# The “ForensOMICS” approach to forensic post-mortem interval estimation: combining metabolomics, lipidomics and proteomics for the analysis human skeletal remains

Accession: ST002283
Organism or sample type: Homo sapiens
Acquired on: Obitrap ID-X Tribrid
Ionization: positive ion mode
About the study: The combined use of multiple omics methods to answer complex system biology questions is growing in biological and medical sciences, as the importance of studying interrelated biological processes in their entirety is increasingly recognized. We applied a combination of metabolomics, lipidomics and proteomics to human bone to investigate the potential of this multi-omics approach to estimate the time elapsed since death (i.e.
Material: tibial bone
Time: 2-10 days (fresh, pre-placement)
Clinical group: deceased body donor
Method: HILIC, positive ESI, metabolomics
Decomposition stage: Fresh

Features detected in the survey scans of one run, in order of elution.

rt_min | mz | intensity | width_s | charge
3.20 | 430.2638 | 1.8e5 | 8 | -
3.20 | 496.3027 | 1.5e5 | 5 | -
3.20 | 474.2897 | 1.5e5 | 9 | -
3.20 | 239.1382 | 1.4e5 | 5 | -
3.20 | 347.1916 | 1.4e5 | 3 | -
3.20 | 288.1544 | 1.3e5 | 7 | -
3.20 | 324.1155 | 1.2e5 | 6 | -
3.20 | 359.2280 | 1.2e5 | 5 | -
3.20 | 380.1905 | 1.1e5 | 4 | -
3.20 | 438.2337 | 1.1e5 | 6 | -
3.20 | 225.1590 | 1.1e5 | 4 | -
3.20 | 562.3414 | 9.9e4 | 4 | -
3.20 | 518.3154 | 9.9e4 | 7 | 2
3.20 | 383.1920 | 9.5e4 | 6 | -
3.20 | 214.1542 | 8.6e4 | 5 | -
3.20 | 225.1327 | 7.9e4 | 4 | -
3.20 | 479.3075 | 7.3e4 | 4 | -
3.20 | 429.2808 | 7.3e4 | 3 | -
3.23 | 270.2167 | 1.8e5 | 6 | -
3.23 | 386.2386 | 1.5e5 | 6 | -
3.23 | 328.1493 | 1.3e5 | 4 | -
3.23 | 268.2010 | 1.3e5 | 5 | -
3.23 | 267.1441 | 1.0e5 | 15 | -
3.23 | 295.1755 | 9.9e4 | 7 | -
3.23 | 540.3286 | 8.8e4 | 7 | -
3.23 | 138.1021 | 8.7e4 | 4 | -
3.23 | 410.1701 | 7.3e4 | 6 | -
3.24 | 341.1803 | 3.5e5 | 7 | -
3.24 | 227.2111 | 1.1e5 | 5 | -
3.24 | 363.1623 | 3.1e5 | 6 | -
3.24 | 352.2313 | 2.3e5 | 4 | -
3.24 | 407.1892 | 1.9e5 | 5 | -
3.24 | 128.1429 | 1.9e5 | 6 | -
3.24 | 350.1681 | 1.2e5 | 4 | -
3.24 | 393.2103 | 1.0e5 | 4 | -
3.24 | 222.0843 | 9.7e4 | 4 | -
3.24 | 524.7067 | 8.1e4 | 10 | -
3.25 | 564.2650 | 2.5e5 | 4 | 1
3.25 | 229.1539 | 2.1e5 | 4 | -
3.25 | 112.0752 | 1.9e5 | 5 | -
3.25 | 358.1479 | 1.3e5 | 5 | -
3.25 | 187.1071 | 1.2e5 | 4 | -
3.25 | 414.1743 | 8.6e4 | 4 | -
3.26 | 140.0701 | 4.4e5 | 5 | -
3.26 | 286.1864 | 1.6e5 | 5 | -
3.26 | 336.1657 | 1.2e5 | 6 | -
3.26 | 398.2391 | 1.2e5 | 8 | -
3.26 | 280.1274 | 9.7e4 | 6 | -
3.26 | 232.0820 | 7.5e4 | 3 | -
3.27 | 115.1225 | 4.4e5 | 3 | -
3.27 | 259.1756 | 4.3e5 | 5 | -
3.27 | 178.1333 | 3.7e5 | 4 | -
3.27 | 252.0737 | 2.6e5 | 5 | -
3.27 | 463.2269 | 2.5e5 | 4 | 1
3.27 | 183.1122 | 1.6e5 | 7 | -
3.27 | 263.1106 | 1.1e5 | 7 | -
3.27 | 272.1708 | 9.5e4 | 5 | -
3.27 | 252.2062 | 8.7e4 | 2 | -
3.27 | 392.1921 | 8.3e4 | 6 | -
3.27 | 273.1911 | 7.9e4 | 5 | -
3.27 | 613.3537 | 7.7e4 | 7 | -
3.27 | 230.2107 | 7.3e4 | 3 | -
3.29 | 196.1074 | 2.9e5 | 5 | -
3.29 | 241.1287 | 1.3e5 | 18 | -
3.29 | 593.0863 | 8.2e4 | 24 | -
3.29 | 495.2915 | 7.7e4 | 5 | -
3.30 | 308.1572 | 2.4e5 | 4 | -
3.30 | 475.2177 | 2.2e5 | 5 | 1
3.30 | 835.5835 | 2.2e5 | 5 | -
3.30 | 316.1493 | 2.0e5 | 5 | -
3.30 | 131.0810 | 1.7e5 | 4 | -
3.30 | 436.1793 | 1.6e5 | 4 | -
3.30 | 164.1177 | 1.5e5 | 4 | -
3.30 | 243.1807 | 1.3e5 | 4 | -
3.30 | 414.1978 | 1.0e5 | 4 | -
3.30 | 355.2070 | 8.3e4 | 5 | -
3.30 | 312.1543 | 7.6e4 | 7 | -
3.30 | 410.2027 | 7.3e4 | 6 | -
3.31 | 224.0999 | 4.2e5 | 5 | -
3.31 | 321.1523 | 3.9e5 | 5 | -
3.31 | 248.0997 | 3.4e5 | 4 | -
3.31 | 338.1312 | 3.2e5 | 5 | -
3.31 | 342.2116 | 2.7e5 | 5 | -
3.31 | 344.2980 | 2.5e5 | 6 | -
3.31 | 157.0966 | 2.5e5 | 8 | -
3.31 | 226.1178 | 2.4e5 | 5 | -
3.31 | 113.1069 | 1.6e5 | 6 | -
3.31 | 306.1436 | 1.5e5 | 5 | -
3.31 | 412.2183 | 1.4e5 | 7 | -
3.31 | 622.1026 | 1.4e5 | 2 | -
3.31 | 198.1230 | 1.4e5 | 6 | -
3.31 | 857.5960 | 1.3e5 | 10 | -
3.31 | 128.1177 | 1.3e5 | 5 | -
3.31 | 964.7116 | 1.3e5 | 5 | -
3.31 | 122.0959 | 1.2e5 | 4 | -
3.31 | 357.2237 | 1.2e5 | 3 | -
3.31 | 351.1635 | 1.1e5 | 7 | -
3.31 | 901.6219 | 1.1e5 | 4 | 2
3.31 | 843.5806 | 1.1e5 | 12 | 2
3.31 | 328.1257 | 9.6e4 | 5 | -
3.31 | 209.1388 | 9.1e4 | 3 | -
3.31 | 349.1832 | 8.8e4 | 4 | -
3.31 | 709.9447 | 8.2e4 | 6 | -
3.31 | 322.1366 | 7.7e4 | 8 | -
3.31 | 258.1439 | 7.6e4 | 5 | -
3.31 | 646.9684 | 7.2e4 | 7 | -
3.31 | 202.1180 | 7.2e4 | 6 | -
3.32 | 282.1436 | 1.7e5 | 6 | -
3.32 | 148.1115 | 8.0e4 | 6 | -
3.33 | 298.1850 | 2.5e5 | 6 | -
3.34 | 270.1535 | 1.1e5 | 6 | -
3.34 | 254.1854 | 7.2e4 | 5 | -
3.35 | 185.0914 | 3.9e5 | 9 | 1
3.35 | 327.1652 | 1.2e5 | 11 | -
3.35 | 206.0917 | 9.0e4 | 5 | -
3.36 | 638.4005 | 1.7e5 | 7 | -
3.36 | 240.2313 | 1.4e5 | 6 | -
3.36 | 310.1366 | 1.4e5 | 7 | -
3.36 | 542.3281 | 9.6e4 | 5 | -
3.36 | 339.1648 | 8.2e4 | 20 | -
3.38 | 142.1221 | 1.1e5 | 5 | -
3.39 | 128.0701 | 2.9e5 | 5 | -
3.39 | 270.1439 | 2.8e5 | 6 | -
3.39 | 406.2053 | 2.4e5 | 5 | 1
3.39 | 384.2237 | 2.3e5 | 6 | -
3.39 | 309.1524 | 2.2e5 | 5 | -
3.39 | 209.1013 | 1.9e5 | 6 | -
3.39 | 397.2074 | 1.9e5 | 6 | 1
3.39 | 355.1604 | 1.8e5 | 6 | -
3.39 | 335.1689 | 1.7e5 | 6 | -
3.39 | 455.2604 | 1.5e5 | 6 | -
3.39 | 539.3824 | 1.5e5 | 3 | -
3.39 | 102.1273 | 1.5e5 | 6 | -
3.39 | 254.1589 | 1.4e5 | 5 | -
3.39 | 287.1703 | 1.3e5 | 4 | -
3.39 | 727.0227 | 1.3e5 | 5 | -
3.39 | 371.2395 | 1.1e5 | 3 | -
3.39 | 377.1426 | 1.0e5 | 5 | -
3.39 | 349.1480 | 9.9e4 | 6 | -
3.39 | 332.2282 | 9.2e4 | 3 | -
3.39 | 419.1895 | 9.1e4 | 5 | -
3.39 | 225.0839 | 8.8e4 | 7 | -
3.39 | 636.4435 | 7.6e4 | 3 | -
3.39 | 361.1484 | 7.4e4 | 7 | -
3.39 | 398.2391 | 7.3e4 | 6 | -
3.40 | 149.1068 | 1.9e5 | 7 | -
3.42 | 857.5960 | 1.5e5 | 6 | 1
3.42 | 268.0895 | 1.1e5 | 5 | -
3.42 | 458.2600 | 1.0e5 | 7 | -
3.42 | 636.3846 | 9.5e4 | 6 | -
3.42 | 426.2340 | 9.2e4 | 5 | -
3.42 | 432.2214 | 7.4e4 | 5 | -
3.42 | 429.2448 | 7.2e4 | 5 | -
3.43 | 667.9786 | 4.0e5 | 6 | 1
3.43 | 137.1068 | 2.8e5 | 6 | -
3.43 | 777.5415 | 2.6e5 | 16 | 1
3.43 | 548.3916 | 2.6e5 | 6 | -
3.43 | 328.1493 | 2.6e5 | 6 | 1
3.43 | 231.1695 | 1.8e5 | 5 | -
3.43 | 286.1863 | 1.8e5 | 4 | -
3.43 | 154.0969 | 1.8e5 | 4 | -
3.43 | 513.8872 | 1.7e5 | 18 | -
3.43 | 131.1619 | 1.6e5 | 29 | -
3.43 | 880.1112 | 1.4e5 | 5 | -
3.43 | 302.1336 | 1.4e5 | 9 | -
3.43 | 350.1315 | 1.4e5 | 5 | -
3.43 | 255.1330 | 1.3e5 | 5 | -
3.43 | 621.7686 | 1.3e5 | 2 | -
3.43 | 533.7163 | 1.2e5 | 5 | -
3.43 | 902.1243 | 1.2e5 | 3 | -
3.43 | 905.6935 | 1.2e5 | 25 | -
3.43 | 373.2077 | 1.1e5 | 6 | -
3.43 | 814.5736 | 1.1e5 | 7 | 2
3.43 | 298.1751 | 1.1e5 | 5 | -
3.43 | 597.7494 | 1.1e5 | 3 | -
3.43 | 443.2605 | 1.0e5 | 5 | -
3.43 | 144.1013 | 1.0e5 | 5 | -
3.43 | 273.1911 | 1.0e5 | 4 | -
3.43 | 184.0961 | 9.6e4 | 6 | -
3.43 | 636.7782 | 8.8e4 | 6 | -
3.43 | 235.1046 | 8.3e4 | 8 | -
3.43 | 386.2030 | 8.1e4 | 7 | -
3.43 | 273.1630 | 7.8e4 | 5 | -
3.43 | 410.2391 | 7.7e4 | 5 | -
3.43 | 865.5935 | 7.6e4 | 6 | 2
3.43 | 611.3867 | 7.2e4 | 4 | -
3.44 | 294.1415 | 3.3e5 | 5 | 1
3.46 | 272.1596 | 4.1e5 | 6 | -
3.46 | 139.0860 | 2.3e5 | 5 | -
3.46 | 184.1074 | 2.1e5 | 5 | -
3.46 | 167.0809 | 2.1e5 | 5 | -
3.46 | 114.0545 | 2.0e5 | 6 | -
3.46 | 131.0810 | 1.9e5 | 6 | -
3.46 | 238.1177 | 1.6e5 | 6 | -
3.46 | 127.1225 | 1.4e5 | 5 | -
3.46 | 185.1278 | 1.0e5 | 11 | -
3.46 | 173.4619 | 8.8e4 | 9 | -
3.47 | 229.0982 | 1.5e5 | 4 | -
3.47 | 153.0628 | 1.3e5 | 5 | -
3.47 | 170.0918 | 7.3e4 | 7 | -
